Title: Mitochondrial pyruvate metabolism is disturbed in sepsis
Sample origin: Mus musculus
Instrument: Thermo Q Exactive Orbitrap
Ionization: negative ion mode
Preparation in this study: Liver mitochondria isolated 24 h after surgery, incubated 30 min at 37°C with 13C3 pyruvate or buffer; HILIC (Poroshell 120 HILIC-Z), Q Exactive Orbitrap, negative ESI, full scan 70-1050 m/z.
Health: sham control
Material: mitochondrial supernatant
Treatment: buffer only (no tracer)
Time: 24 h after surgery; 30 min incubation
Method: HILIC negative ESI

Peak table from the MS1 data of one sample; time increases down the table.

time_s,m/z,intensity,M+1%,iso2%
2001,429.369,2.1e6,-,-
2001,283.256,4.9e5,-,-
2001,819.594,1.6e6,-,-
2001,75.009,1.5e6,-,-
2001,152.035,6.4e5,-,-
2001,486.390,4.8e5,30,-
2001,283.271,4.7e5,-,-
2001,894.610,3.2e5,-,-
2002,214.070,3.6e6,-,-
2002,283.255,5.0e5,-,-
2003,868.604,3.7e6,-,-
2003,729.624,3.5e5,-,-
2003,767.540,1.1e6,31,-
2004,790.537,9.1e5,-,-
2004,212.080,5.0e5,-,-
2004,141.001,3.5e5,-,-
2005,213.078,8.6e6,-,-
2005,527.462,3.7e5,-,-
2007,742.538,7.4e5,-,-
2008,869.607,2.1e6,-,-
2008,892.603,1.6e6,-,-
2008,818.588,2.8e6,-,-
2008,766.537,2.3e6,-,-
2008,802.558,5.9e5,-,-
2008,430.372,5.2e5,-,-
2009,214.081,4.4e5,-,-
2010,369.347,5.8e5,32,-
2011,844.604,6.1e6,-,-
2012,672.505,3.0e5,-,-
2013,75.009,1.4e6,-,-
2013,468.453,8.2e5,-,-
2014,568.506,7.8e5,-,-
2014,408.394,5.1e5,-,-
2014,845.607,3.1e6,29,-
2014,528.474,2.8e6,-,-
2014,893.606,9.3e5,-,-
2015,214.079,3.4e5,-,-
2017,570.522,5.9e5,-,-
2017,791.540,4.6e5,-,-
2018,75.009,1.6e6,-,-
2018,346.284,6.0e5,-,-
2018,491.358,3.7e5,-,-
2018,509.432,7.3e5,-,-
2020,75.009,1.4e6,-,-
2020,99.009,5.3e5,-,-
2020,870.609,6.0e5,-,-
2021,564.475,7.1e5,-,-
2022,87.009,2.1e6,-,-
2022,147.030,3.6e5,-,-
2023,213.078,8.4e6,-,-
2023,854.588,3.0e5,-,-
2023,112.001,5.7e5,-,-
2026,239.059,3.1e5,-,-
2027,529.478,8.9e5,-,-
2027,213.078,8.3e6,-,-
2027,392.363,5.0e5,27,-
2029,75.009,1.4e6,-,-
2029,452.384,8.0e5,27,-
2029,492.405,6.9e5,34,-
2034,75.009,1.4e6,-,-
2034,215.073,4.2e5,-,-
2035,115.921,1.0e7,-,-
2035,471.379,3.6e5,-,-
2037,147.030,3.2e5,-,-
2038,115.921,1.1e7,-,-
2041,542.453,5.7e5,35,-
2041,212.080,4.6e5,-,-
2044,408.347,4.2e5,-,-
2044,556.470,4.4e5,38,-
2044,453.369,4.3e5,-,-
2049,141.017,1.0e7,-,-
2051,594.485,4.3e5,-,-
2051,123.012,9.9e5,-,-
2051,212.069,5.6e5,-,-
2052,578.490,1.4e6,37,-
2053,226.144,7.6e6,-,-
2053,213.078,7.9e6,-,-
2053,158.118,4.9e6,-,-
2053,202.108,7.2e5,-,-
2055,87.009,2.8e6,-,-
2055,147.030,4.6e5,-,-
2055,240.123,3.4e5,-,-
2056,263.006,3.0e5,-,-
2057,212.070,5.7e5,-,-
2057,145.014,3.3e5,-,-
2057,183.033,3.3e5,-,-
2059,212.081,4.9e5,-,-
2061,108.996,2.0e6,-,-
2061,318.227,5.7e5,-,-
2062,212.070,5.9e5,-,-
2063,169.017,1.6e6,-,-
2063,174.113,5.1e5,-,-
2063,130.944,9.5e6,-,-
2063,117.056,9.1e5,-,-
2064,96.960,8.7e5,-,-
2064,188.092,4.0e5,-,-
2064,130.087,3.5e5,-,-
2064,141.056,4.9e5,-,-
2067,186.077,3.7e5,-,-
2068,94.981,6.7e5,-,-
2069,186.973,5.0e5,-,-
2070,99.006,1.4e6,-,-
2070,308.146,5.2e5,-,-
2070,172.958,4.7e5,-,-
2070,113.022,4.4e6,-,-
2070,169.012,8.5e5,-,-
2070,157.012,6.2e5,-,-
2070,302.232,6.2e5,-,-
2070,212.080,4.3e5,-,-
2071,116.928,5.1e6,-,-
2071,183.027,6.8e5,-,-
2071,204.970,6.4e5,-,-
2071,166.994,5.4e5,-,-
2071,171.027,4.8e5,-,-
2071,240.121,3.8e5,-,-
2071,218.986,3.7e5,-,-
2071,99.009,8.5e5,-,-
2071,210.999,4.3e5,-,-
2071,155.032,4.0e5,-,-
2071,176.983,4.0e5,-,-
2071,208.950,3.4e5,-,-
2072,185.043,1.1e6,-,-
2073,181.009,2.7e6,-,-
2073,235.017,8.1e5,-,-
2073,275.009,4.0e5,-,-
2073,195.025,3.3e5,-,-
2073,279.006,3.0e5,-,-
2073,142.020,3.8e6,-,-
2073,246.980,9.7e5,-,-
2073,288.988,4.4e5,-,-
2074,221.001,4.1e5,-,-
2074,112.986,1.1e6,-,-
2074,116.972,9.3e5,-,-
2074,267.045,3.6e5,-,-
2074,328.982,3.5e5,-,-
2074,480.984,3.0e5,-,-
2075,169.048,3.8e6,-,-
2075,330.998,1.5e6,9,-
2075,303.003,1.4e6,-,-
2075,248.996,1.2e6,-,-
2075,317.019,7.9e5,-,-
2075,276.990,4.0e5,-,-
2075,291.042,3.2e5,-,-
2075,263.011,5.5e6,7,-
2075,209.004,2.7e6,7,-
2075,277.027,1.5e6,-,-
2075,251.050,1.4e6,10,-
2075,359.029,6.1e5,-,-
2075,443.012,4.7e5,-,-
2075,358.992,3.7e5,-,-
2075,373.045,3.5e5,-,-
2075,141.013,3.4e5,-,-
2076,345.013,4.8e6,9,-
2076,141.014,7.5e5,-,-
2076,143.991,5.0e5,-,-
2077,127.001,1.1e7,-,-
2077,427.017,2.1e6,12,-
2077,485.023,1.0e6,16,-
2077,413.001,7.2e5,-,-
2077,385.006,6.3e5,-,-
2077,583.022,3.9e5,-,-
2077,471.008,3.2e5,-,-
2077,567.027,8.3e5,-,-
2078,333.052,9.3e5,-,-
2078,127.996,7.6e5,-,-
2078,147.030,3.2e5,-,-
2078,141.014,9.2e5,-,-
2079,509.021,7.3e5,13,-
2079,649.030,4.5e5,24,-
2079,403.019,3.8e5,-,-
2080,715.037,5.3e5,-,-
2081,291.006,4.1e6,-,-
2081,415.056,6.4e5,-,-
2081,497.060,3.9e5,-,-
2081,113.993,3.1e5,-,-
2082,469.028,6.4e6,13,3
2082,551.032,2.3e6,16,-
2082,455.012,1.4e6,15,-
2082,633.035,1.0e6,22,-
2082,225.024,3.3e5,-,-
2082,142.020,6.5e6,-,-
2082,373.008,3.0e6,10,-
2082,537.016,7.5e5,17,-
2082,619.019,3.6e5,-,-
2083,292.009,3.2e5,32,-
2085,127.001,1.0e7,-,-
2085,141.014,1.0e6,-,-
2085,212.069,3.4e5,-,-
2086,87.045,1.0e7,-,-
2086,130.944,7.7e6,2,-
2086,147.030,3.0e5,-,-
2088,127.001,8.0e6,-,-
2089,481.982,4.5e5,-,-
2090,402.999,4.0e5,-,-
2092,141.020,8.3e5,-,-
2093,299.004,1.4e6,-,-
2093,320.995,6.3e5,-,-
2094,529.037,3.3e5,-,-
2095,130.944,7.7e6,-,-
2096,299.004,1.7e6,-,-
2096,365.030,1.7e6,11,14
2097,130.944,7.8e6,-,-
2097,462.088,1.2e6,23,-
2097,460.072,4.1e5,-,-
2097,284.028,5.6e5,-,-
2098,447.033,8.8e5,19,-
2099,351.014,3.2e5,-,-
2100,141.020,5.1e5,-,-
2100,236.991,4.2e5,-,-
2101,87.045,9.1e6,-,-
2101,130.944,8.4e6,-,-
2101,283.027,5.9e6,-,-
2101,202.026,3.0e6,15,6
2101,156.991,2.2e6,-,-
2101,187.010,1.6e6,11,-
2101,269.012,8.3e5,12,21
2101,285.025,7.7e5,-,-
2101,173.104,5.1e5,-,-
2101,174.002,4.9e5,-,-
2101,463.011,3.6e5,-,-
2101,212.070,3.0e5,-,-
2103,381.007,1.1e6,-,-
2103,343.035,3.6e5,-,-
2105,359.012,6.9e5,-,-
2107,399.978,7.9e5,-,-
2107,284.989,4.6e5,-,-
2107,299.004,4.4e6,-,-
2107,189.008,7.0e5,-,-
2108,335.973,3.5e5,-,-
2109,300.008,3.8e5,-,-
2110,158.939,3.7e6,-,-
2110,232.975,9.2e6,-,-
2110,249.977,2.2e6,8,-
2111,202.987,2.2e6,-,-
2111,220.995,8.3e5,-,-
2111,99.009,6.8e5,-,-
2111,398.980,5.8e5,-,-
2111,376.986,4.5e5,-,-
2112,377.983,3.3e5,-,-
2113,374.990,8.5e5,-,-
2114,303.985,3.7e5,-,-
2114,263.993,5.1e6,-,-
2114,221.983,3.3e6,3,-
2114,202.987,2.2e6,5,-
2114,235.998,1.7e6,-,-
2114,189.979,1.3e6,-,-
2114,99.009,6.7e5,-,-
2114,345.995,3.4e5,-,-
2115,314.977,1.1e6,-,-
2115,231.978,9.2e5,14,-
2115,390.963,4.8e5,-,-
2115,261.997,3.3e5,-,-
2115,474.967,3.4e5,-,-
2117,103.920,3.2e5,-,-
2118,87.045,7.7e6,-,-
2118,158.939,5.1e6,-,-
2118,116.928,4.0e6,-,-
2118,249.977,3.4e6,3,-
2118,207.967,2.0e6,-,-
2118,393.961,1.3e6,-,-
2118,291.987,1.0e6,9,-
2118,230.979,8.3e5,-,-
2118,189.957,3.0e5,-,-
2119,218.959,5.6e5,-,-
2119,264.996,3.6e5,-,-
2120,99.009,6.5e5,-,-
2121,392.963,9.9e5,-,-
2121,475.965,3.8e5,-,-
2121,235.962,3.7e5,-,-
2121,201.957,4.9e5,-,-
2122,233.975,3.2e5,-,-
2124,394.959,3.3e5,-,-
2125,158.939,5.1e6,-,-
2125,268.941,4.6e5,-,-
2138,116.928,5.4e6,-,-
2147,113.024,1.7e6,-,-
2147,99.009,7.2e5,-,-
2149,130.944,6.3e6,-,-
2152,130.944,6.5e6,-,-
2155,116.928,6.4e6,-,-
2155,113.024,1.5e6,-,-
2163,130.944,6.2e6,-,-
2163,158.939,3.3e6,-,-
2163,113.024,1.5e6,-,-
2170,116.928,6.7e6,-,-
2170,130.944,6.1e6,-,-
2176,116.928,7.3e6,-,-
2187,116.928,8.3e6,-,-
2190,130.944,6.1e6,-,-
2190,158.939,3.6e6,-,-
2194,130.944,5.5e6,-,-
2197,116.928,8.4e6,-,-
2201,130.944,5.5e6,-,-
2209,235.978,9.1e5,-,-
2211,130.944,5.9e6,-,-
2213,116.928,9.1e6,-,-
